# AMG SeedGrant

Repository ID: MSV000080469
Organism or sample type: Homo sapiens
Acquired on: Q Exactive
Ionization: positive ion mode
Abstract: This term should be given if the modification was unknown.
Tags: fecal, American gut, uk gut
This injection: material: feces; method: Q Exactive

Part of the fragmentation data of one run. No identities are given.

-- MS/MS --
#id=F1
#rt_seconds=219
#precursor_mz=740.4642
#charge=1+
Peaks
mz 87.0446 I 18,
mz 89.0602 I 100,
mz 117.0915 I 3,
mz 131.0703 I 8,
mz 133.0860 I 94,
mz 175.0965 I 6,
mz 177.1121 I 36,
mz 219.1225 I 3,
mz 221.1381 I 9,
mz 265.1628 I 3,
mz 283.1749 I 3,
mz 309.1903 I 3,
mz 353.2166 I 3,
mz 397.2432 I 2,
mz 679.4100 I 3,
mz 723.4366 I 41,
mz 740.4629 I 45

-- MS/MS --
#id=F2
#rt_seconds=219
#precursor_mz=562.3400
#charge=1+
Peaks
mz 87.0446 I 100,
mz 89.0602 I 22,
mz 131.0703 I 5,
mz 133.0859 I 22,
mz 177.1120 I 10,
mz 219.1225 I 8,
mz 221.1382 I 2,
mz 263.1490 I 2,
mz 545.3166 I 20,
mz 562.3428 I 21

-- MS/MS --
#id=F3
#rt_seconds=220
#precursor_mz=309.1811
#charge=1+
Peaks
mz 83.0860 I 11,
mz 86.0968 I 2,
mz 89.0602 I 4,
mz 107.0858 I 5,
mz 117.0548 I 6,
mz 126.0914 I 75,
mz 133.0860 I 3,
mz 166.0862 I 34,
mz 184.0967 I 24,
mz 291.1699 I 100,
mz 309.1809 I 31

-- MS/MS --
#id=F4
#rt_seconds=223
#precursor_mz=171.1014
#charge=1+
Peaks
mz 79.0548 I 13,
mz 81.0704 I 14,
mz 83.0497 I 4,
mz 83.0861 I 45,
mz 89.0713 I 3,
mz 93.0704 I 5,
mz 97.1016 I 100,
mz 101.0964 I 3,
mz 107.0858 I 21,
mz 111.0807 I 2,
mz 125.0962 I 34,
mz 135.0804 I 3

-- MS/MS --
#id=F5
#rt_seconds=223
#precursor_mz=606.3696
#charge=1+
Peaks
mz 87.0446 I 100,
mz 89.0602 I 25,
mz 131.0703 I 6,
mz 133.0859 I 25,
mz 175.0963 I 2,
mz 177.1119 I 10,
mz 219.1225 I 8,
mz 221.1377 I 2,
mz 589.3427 I 19,
mz 606.3689 I 24

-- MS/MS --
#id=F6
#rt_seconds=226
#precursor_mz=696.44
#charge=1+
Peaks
mz 79.0549 I 6,
mz 81.0341 I 10,
mz 81.0704 I 4,
mz 83.0498 I 7,
mz 87.0445 I 15,
mz 89.0602 I 98,
mz 91.0547 I 4,
mz 95.0496 I 5,
mz 105.0703 I 4,
mz 131.0704 I 7,
mz 131.0854 I 4,
mz 133.0860 I 100,
mz 175.0964 I 5,
mz 177.1120 I 34,
mz 221.1380 I 8,
mz 283.1747 I 5,
mz 679.4102 I 49,
mz 696.4368 I 44

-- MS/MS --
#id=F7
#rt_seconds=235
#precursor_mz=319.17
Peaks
mz 89.0603 I 5,
mz 124.0757 I 2,
mz 133.0858 I 4,
mz 148.0756 I 62,
mz 166.0862 I 100,
mz 194.0811 I 46,
mz 231.1491 I 4,
mz 256.0969 I 7,
mz 259.1438 I 4,
mz 273.1595 I 57,
mz 283.1432 I 3,
mz 284.0916 I 2,
mz 291.1700 I 15,
mz 301.1542 I 58,
mz 302.1017 I 10,
mz 319.1655 I 28

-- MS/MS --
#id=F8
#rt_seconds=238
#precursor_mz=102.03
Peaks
mz 79.0184 I 100,
mz 88.0236 I 67,
mz 97.0078 I 3,
mz 97.0287 I 5

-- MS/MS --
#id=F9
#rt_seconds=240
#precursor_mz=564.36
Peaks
mz 87.0445 I 12,
mz 89.0602 I 100,
mz 103.0394 I 6,
mz 131.0704 I 7,
mz 133.0860 I 95,
mz 175.0967 I 4,
mz 177.1121 I 38,
mz 188.1031 I 2,
mz 193.0499 I 2,
mz 221.1381 I 9,
mz 283.1740 I 5,
mz 309.1912 I 3,
mz 327.2010 I 3,
mz 353.2175 I 2,
mz 459.2779 I 3,
mz 503.3061 I 5,
mz 547.3320 I 62,
mz 564.3615 I 28

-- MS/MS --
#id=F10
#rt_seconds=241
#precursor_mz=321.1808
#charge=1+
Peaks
mz 83.0861 I 5,
mz 108.0810 I 20,
mz 126.0914 I 27,
mz 136.0757 I 6,
mz 150.0913 I 46,
mz 168.1018 I 100,
mz 178.0861 I 55,
mz 196.0967 I 36,
mz 215.1276 I 4,
mz 233.1648 I 5,
mz 261.1594 I 6,
mz 275.1750 I 59,
mz 285.1595 I 4,
mz 293.1856 I 24,
mz 303.1700 I 89,
mz 321.1806 I 60

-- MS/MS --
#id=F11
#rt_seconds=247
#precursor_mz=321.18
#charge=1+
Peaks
mz 83.0861 I 4,
mz 108.0810 I 16,
mz 126.0914 I 27,
mz 136.0759 I 6,
mz 150.0913 I 44,
mz 168.1018 I 99,
mz 178.0862 I 53,
mz 196.0967 I 38,
mz 215.1276 I 75,
mz 233.1650 I 5,
mz 259.1535 I 3,
mz 261.1596 I 5,
mz 275.1750 I 56,
mz 293.1859 I 21,
mz 303.1710 I 100,
mz 321.1806 I 61

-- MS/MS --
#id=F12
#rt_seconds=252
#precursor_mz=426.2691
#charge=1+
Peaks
mz 89.0601 I 3,
mz 133.0859 I 2,
mz 215.1276 I 100,
mz 259.1537 I 9,
mz 303.1800 I 6,
mz 347.2061 I 3,
mz 391.2322 I 29,
mz 409.2427 I 11,
mz 426.2700 I 2

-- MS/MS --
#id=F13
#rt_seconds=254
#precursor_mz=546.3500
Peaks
mz 87.0445 I 3,
mz 89.0602 I 18,
mz 115.0755 I 100,
mz 133.0859 I 18,
mz 159.1015 I 3,
mz 177.1119 I 8,
mz 221.1380 I 3,
mz 247.1537 I 3,
mz 529.3213 I 14,
mz 546.3481 I 14

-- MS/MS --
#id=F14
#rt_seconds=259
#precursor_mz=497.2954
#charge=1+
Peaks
mz 89.0602 I 11,
mz 125.0962 I 3,
mz 133.0860 I 9,
mz 177.1122 I 3,
mz 215.1277 I 100,
mz 259.1537 I 16,
mz 303.1799 I 16,
mz 347.2059 I 7,
mz 391.2328 I 4,
mz 435.2594 I 3,
mz 479.2847 I 13

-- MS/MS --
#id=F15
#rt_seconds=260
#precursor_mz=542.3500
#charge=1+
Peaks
mz 87.0446 I 4,
mz 89.0601 I 22,
mz 103.0394 I 4,
mz 133.0858 I 19,
mz 177.1121 I 9,
mz 215.1277 I 86,
mz 216.1308 I 9,
mz 221.1376 I 4,
mz 259.1537 I 14,
mz 260.1569 I 3,
mz 303.1793 I 15,
mz 347.2048 I 9,
mz 391.2328 I 5,
mz 435.2576 I 4,
mz 479.2850 I 41,
mz 497.2951 I 15,
mz 524.3128 I 3,
mz 542.3528 I 100

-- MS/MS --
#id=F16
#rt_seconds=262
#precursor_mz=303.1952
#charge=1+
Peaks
mz 81.0704 I 6,
mz 117.0700 I 9,
mz 143.0855 I 4,
mz 159.1167 I 9,
mz 161.1323 I 4,
mz 197.1325 I 4,
mz 199.1479 I 18,
mz 211.1475 I 3,
mz 227.1428 I 25,
mz 229.1229 I 3,
mz 229.1584 I 3,
mz 229.1945 I 3,
mz 239.1791 I 31,
mz 245.1534 I 11,
mz 257.1897 I 100,
mz 267.1740 I 5,
mz 285.1845 I 55,
mz 303.1952 I 73

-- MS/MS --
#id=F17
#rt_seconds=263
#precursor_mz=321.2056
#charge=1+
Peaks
mz 81.0703 I 6,
mz 117.0699 I 10,
mz 159.1169 I 9,
mz 168.1019 I 5,
mz 178.0867 I 3,
mz 196.0977 I 4,
mz 197.1333 I 4,
mz 199.1481 I 20,
mz 211.1472 I 4,
mz 227.1430 I 25,
mz 229.1591 I 4,
mz 239.1792 I 32,
mz 245.1534 I 9,
mz 257.1897 I 100,
mz 267.1753 I 4,
mz 275.1760 I 3,
mz 285.1844 I 52,
mz 303.1962 I 26

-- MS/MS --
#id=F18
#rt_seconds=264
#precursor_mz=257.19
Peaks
mz 79.0548 I 5,
mz 81.0704 I 13,
mz 95.0860 I 6,
mz 97.0651 I 8,
mz 105.0701 I 4,
mz 117.0699 I 4,
mz 119.0856 I 6,
mz 137.0961 I 17,
mz 157.1012 I 8,
mz 159.1168 I 32,
mz 161.1323 I 10,
mz 183.1161 I 5,
mz 197.1166 I 5,
mz 197.1324 I 13,
mz 199.1479 I 18,
mz 211.1469 I 4,
mz 239.1792 I 49,
mz 257.1897 I 100

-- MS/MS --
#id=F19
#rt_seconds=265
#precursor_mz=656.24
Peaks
mz 79.0550 I 29,
mz 81.0341 I 66,
mz 81.0706 I 26,
mz 83.0497 I 45,
mz 87.0446 I 21,
mz 89.0602 I 100,
mz 91.0547 I 15,
mz 93.0702 I 29,
mz 95.0496 I 18,
mz 105.0703 I 18,
mz 107.0495 I 19,
mz 115.0758 I 22,
mz 117.0699 I 20,
mz 125.0597 I 15,
mz 131.0857 I 23,
mz 133.0860 I 84,
mz 177.1118 I 30,
mz 221.1377 I 20

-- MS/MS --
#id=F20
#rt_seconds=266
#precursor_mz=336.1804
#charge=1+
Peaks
mz 79.0547 I 8,
mz 81.0704 I 9,
mz 83.0496 I 18,
mz 93.0704 I 23,
mz 95.0860 I 65,
mz 109.1018 I 8,
mz 120.0809 I 100,
mz 121.1012 I 38,
mz 125.0958 I 4,
mz 139.1117 I 41,
mz 166.0862 I 42,
mz 189.1122 I 8,
mz 199.1328 I 47,
mz 259.1539 I 47,
mz 272.1642 I 64,
mz 290.1747 I 65,
mz 318.1693 I 27,
mz 336.1809 I 6

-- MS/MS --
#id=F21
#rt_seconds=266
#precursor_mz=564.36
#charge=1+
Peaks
mz 80.0553 I 4,
mz 87.0446 I 14,
mz 89.0602 I 100,
mz 102.0678 I 4,
mz 117.0916 I 3,
mz 124.0809 I 4,
mz 131.0701 I 6,
mz 133.0860 I 93,
mz 166.0904 I 3,
mz 175.0964 I 4,
mz 177.1120 I 42,
mz 188.1042 I 3,
mz 221.1381 I 9,
mz 239.1503 I 3,
mz 283.1748 I 5,
mz 503.3062 I 4,
mz 547.3323 I 56,
mz 564.3668 I 16

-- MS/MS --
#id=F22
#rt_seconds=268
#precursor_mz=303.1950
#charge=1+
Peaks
mz 81.0704 I 6,
mz 95.0860 I 5,
mz 117.0701 I 9,
mz 119.0858 I 4,
mz 159.1166 I 9,
mz 161.1321 I 11,
mz 180.1017 I 12,
mz 197.1322 I 5,
mz 199.1480 I 20,
mz 211.1480 I 4,
mz 227.1428 I 27,
mz 239.1792 I 33,
mz 243.1048 I 4,
mz 245.1532 I 11,
mz 257.1897 I 100,
mz 267.1752 I 6,
mz 285.1845 I 54,
mz 303.1956 I 81

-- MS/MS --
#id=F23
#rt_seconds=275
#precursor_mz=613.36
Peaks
mz 89.0602 I 4,
mz 133.0860 I 4,
mz 180.1018 I 100,
mz 305.1856 I 36

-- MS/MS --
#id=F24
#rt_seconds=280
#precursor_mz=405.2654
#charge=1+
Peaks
mz 81.0704 I 5,
mz 84.0813 I 4,
mz 89.0602 I 11,
mz 90.9984 I 3,
mz 109.1019 I 3,
mz 119.0856 I 3,
mz 126.0918 I 4,
mz 133.0864 I 6,
mz 147.1165 I 3,
mz 166.0869 I 3,
mz 262.1060 I 10,
mz 265.8245 I 3,
mz 323.2371 I 15,
mz 341.2478 I 30,
mz 351.2309 I 35,
mz 369.2419 I 100,
mz 387.2524 I 79,
mz 405.2621 I 18

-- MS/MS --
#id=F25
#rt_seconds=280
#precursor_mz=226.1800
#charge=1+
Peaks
mz 81.0705 I 8,
mz 83.0861 I 8,
mz 93.0703 I 3,
mz 95.0859 I 8,
mz 97.0651 I 3,
mz 97.1016 I 5,
mz 107.0858 I 6,
mz 111.0807 I 3,
mz 121.1013 I 5,
mz 124.1121 I 3,
mz 138.1275 I 3,
mz 163.1479 I 20,
mz 173.1322 I 4,
mz 180.1746 I 40,
mz 181.1584 I 7,
mz 198.1850 I 9,
mz 208.1691 I 5,
mz 226.1799 I 100

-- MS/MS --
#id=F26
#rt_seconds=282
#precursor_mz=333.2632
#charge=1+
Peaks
mz 81.0703 I 23,
mz 93.0706 I 4,
mz 95.0859 I 26,
mz 107.0861 I 8,
mz 109.1013 I 29,
mz 121.1017 I 11,
mz 123.1175 I 13,
mz 135.1171 I 19,
mz 137.1329 I 5,
mz 161.1334 I 9,
mz 243.2108 I 5,
mz 261.2201 I 20,
mz 273.1534 I 5,
mz 279.2314 I 100,
mz 279.2615 I 4,
mz 287.2022 I 4,
mz 297.2418 I 23,
mz 315.1965 I 9

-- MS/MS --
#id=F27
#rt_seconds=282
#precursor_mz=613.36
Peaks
mz 87.0445 I 3,
mz 89.0602 I 5,
mz 133.0859 I 5,
mz 177.1126 I 2,
mz 180.1017 I 100,
mz 305.1856 I 30

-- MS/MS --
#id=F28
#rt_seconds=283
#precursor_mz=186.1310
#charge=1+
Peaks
mz 75.0266 I 13,
mz 77.0062 I 4,
mz 79.0215 I 23,
mz 84.0814 I 5,
mz 93.0370 I 32,
mz 95.0160 I 12,
mz 107.0526 I 4,
mz 120.8633 I 3,
mz 126.0555 I 5,
mz 127.0940 I 4,
mz 145.1046 I 22,
mz 163.1147 I 100,
mz 181.1252 I 4

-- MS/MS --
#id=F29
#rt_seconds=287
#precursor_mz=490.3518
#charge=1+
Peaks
mz 89.0601 I 5,
mz 103.0391 I 3,
mz 133.0861 I 4,
mz 161.1315 I 2,
mz 255.2113 I 2,
mz 273.2209 I 9,
mz 383.2942 I 9,
mz 412.3206 I 12,
mz 430.3311 I 63,
mz 472.3414 I 7,
mz 473.2587 I 2,
mz 490.3525 I 100

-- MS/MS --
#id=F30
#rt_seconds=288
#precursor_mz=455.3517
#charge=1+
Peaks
mz 89.0601 I 24,
mz 95.0859 I 17,
mz 109.1012 I 19,
mz 119.0856 I 29,
mz 133.0856 I 20,
mz 134.0830 I 18,
mz 189.1638 I 13,
mz 191.1793 I 100,
mz 201.1637 I 19,
mz 203.1791 I 40,
mz 205.1951 I 17,
mz 217.1945 I 19,
mz 219.1738 I 18,
mz 244.1618 I 19,
mz 265.1795 I 20,
mz 335.1462 I 14,
mz 395.1686 I 19,
mz 455.3541 I 76
